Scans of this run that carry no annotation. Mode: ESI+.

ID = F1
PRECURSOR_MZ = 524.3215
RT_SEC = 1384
| mz | I(rel) |
| --- | --- |
| 123.1193 | 10000 |
| 310.1985 | 7935 |
| 270.1653 | 4700 |
| 255.1611 | 4661 |
| 524.3219 | 4036 |
| 138.1277 | 3835 |
| 392.2875 | 3376 |
| 409.1907 | 2571 |
| 81.0728 | 1951 |
| 133.0483 | 1732 |
| 437.2275 | 1691 |
| 442.1560 | 1519 |
| 157.1168 | 1448 |
| 115.0408 | 1239 |

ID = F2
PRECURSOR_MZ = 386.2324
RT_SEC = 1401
| mz | I(rel) |
| --- | --- |
| 369.2038 | 10000 |
| 119.0854 | 9360 |
| 282.0558 | 2175 |
| 386.2321 | 1711 |
| 235.1353 | 1455 |
| 135.0813 | 1220 |
| 221.0797 | 996 |
| 208.0283 | 902 |
| 340.2215 | 659 |
| 207.0361 | 514 |
| 249.1142 | 423 |
| 296.1117 | 423 |
| 222.0863 | 399 |
| 206.1229 | 385 |

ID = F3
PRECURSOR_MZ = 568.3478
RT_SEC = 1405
| mz | I(rel) |
| --- | --- |
| 568.3461 | 10000 |
| 354.2269 | 7759 |
| 270.1696 | 1416 |
| 256.1523 | 1058 |
| 124.1121 | 742 |
| 138.1266 | 616 |
| 281.1792 | 460 |
| 195.1395 | 328 |
| 351.1249 | 220 |
| 314.1929 | 165 |
| 559.1113 | 162 |

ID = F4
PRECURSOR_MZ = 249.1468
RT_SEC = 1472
| mz | I(rel) |
| --- | --- |
| 161.0957 | 10000 |
| 207.0841 | 7212 |
| 137.0587 | 3701 |
| 157.1032 | 3080 |
| 231.1183 | 2737 |
| 160.1229 | 2279 |
| 189.9959 | 2012 |
| 231.2121 | 1775 |
| 75.0273 | 1644 |
| 190.0062 | 1643 |
| 91.0555 | 1486 |
| 176.1207 | 1485 |
| 231.1828 | 1184 |
| 131.0062 | 1002 |

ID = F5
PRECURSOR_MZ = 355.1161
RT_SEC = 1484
| mz | I(rel) |
| --- | --- |
| 266.9970 | 10000 |
| 172.1149 | 6745 |
| 174.1089 | 2367 |
| 73.0482 | 1825 |
| 272.8828 | 1699 |
| 204.0852 | 1582 |
| 206.0801 | 1534 |
| 116.0519 | 1421 |
| 206.0915 | 1136 |
| 295.8874 | 907 |
| 285.0027 | 802 |
| 337.3268 | 678 |
| 281.0463 | 530 |
| 355.1190 | 497 |

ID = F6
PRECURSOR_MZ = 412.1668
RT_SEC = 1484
| mz | I(rel) |
| --- | --- |
| 60.0586 | 10000 |
| 371.1668 | 6978 |
| 172.1182 | 2228 |
| 279.2174 | 2080 |
| 353.1753 | 1702 |
| 376.2073 | 1317 |
| 371.1428 | 1309 |
| 279.0548 | 1135 |
| 384.1836 | 887 |
| 172.1095 | 594 |

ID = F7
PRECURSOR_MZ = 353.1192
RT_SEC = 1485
| mz | I(rel) |
| --- | --- |
| 172.1152 | 10000 |
| 204.0871 | 4263 |
| 116.0525 | 3237 |
| 148.0240 | 579 |
| 57.0705 | 209 |
| 88.0225 | 202 |

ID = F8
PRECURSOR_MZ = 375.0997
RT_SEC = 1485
| mz | I(rel) |
| --- | --- |
| 375.1045 | 10000 |
| 359.0660 | 8506 |
| 227.0761 | 6914 |
| 171.0136 | 2629 |
| 270.9971 | 1979 |
| 172.1133 | 1609 |
| 269.0016 | 704 |
| 269.9993 | 665 |
| 73.0497 | 598 |
| 116.0511 | 555 |
| 343.0326 | 500 |
| 227.1011 | 388 |
| 271.0177 | 323 |
| 283.0357 | 289 |

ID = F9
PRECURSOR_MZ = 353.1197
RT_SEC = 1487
| mz | I(rel) |
| --- | --- |
| 172.1146 | 10000 |
| 204.0873 | 4175 |
| 116.0529 | 2900 |
| 148.0233 | 423 |
| 57.0725 | 225 |

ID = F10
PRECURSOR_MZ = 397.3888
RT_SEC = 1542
| mz | I(rel) |
| --- | --- |
| 60.0582 | 10000 |
| 338.3417 | 5615 |
| 379.3035 | 2832 |
| 329.2444 | 1583 |
| 315.1588 | 1549 |
| 303.3045 | 1203 |
| 323.2189 | 1176 |
| 321.3122 | 977 |
| 361.3283 | 967 |
| 311.1706 | 770 |
| 379.3172 | 708 |
| 335.2975 | 533 |
| 333.1721 | 531 |
| 321.3403 | 521 |

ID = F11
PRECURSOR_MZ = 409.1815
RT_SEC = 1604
| mz | I(rel) |
| --- | --- |
| 172.1146 | 10000 |
| 204.0875 | 2886 |
| 116.0527 | 2012 |
| 409.1758 | 405 |
| 57.0721 | 307 |

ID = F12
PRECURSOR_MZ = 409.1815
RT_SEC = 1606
| mz | I(rel) |
| --- | --- |
| 172.1144 | 10000 |
| 204.0891 | 2244 |
| 116.0518 | 1406 |
| 57.0723 | 315 |

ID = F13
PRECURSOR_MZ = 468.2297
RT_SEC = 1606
| mz | I(rel) |
| --- | --- |
| 60.0586 | 10000 |
| 172.1197 | 4487 |
| 283.1768 | 2617 |
| 427.2215 | 1285 |
| 172.1089 | 1224 |
| 381.1910 | 911 |
| 414.8201 | 634 |
| 413.7978 | 632 |
| 413.8380 | 632 |
| 177.1055 | 621 |
| 339.2163 | 573 |
| 339.1956 | 573 |

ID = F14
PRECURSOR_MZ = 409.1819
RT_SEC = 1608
| mz | I(rel) |
| --- | --- |
| 172.1144 | 10000 |
| 204.0849 | 2654 |
| 116.0536 | 1763 |
| 57.0719 | 401 |
| 59.9908 | 274 |

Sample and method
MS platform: TripleTOF 5600
Sample: method: TripleTOF 5600+ positive, Phenyl-Hexyl nanoLC; run type: medium control; material: culture medium; treatment: 1 M NaCl (optimal)
Study: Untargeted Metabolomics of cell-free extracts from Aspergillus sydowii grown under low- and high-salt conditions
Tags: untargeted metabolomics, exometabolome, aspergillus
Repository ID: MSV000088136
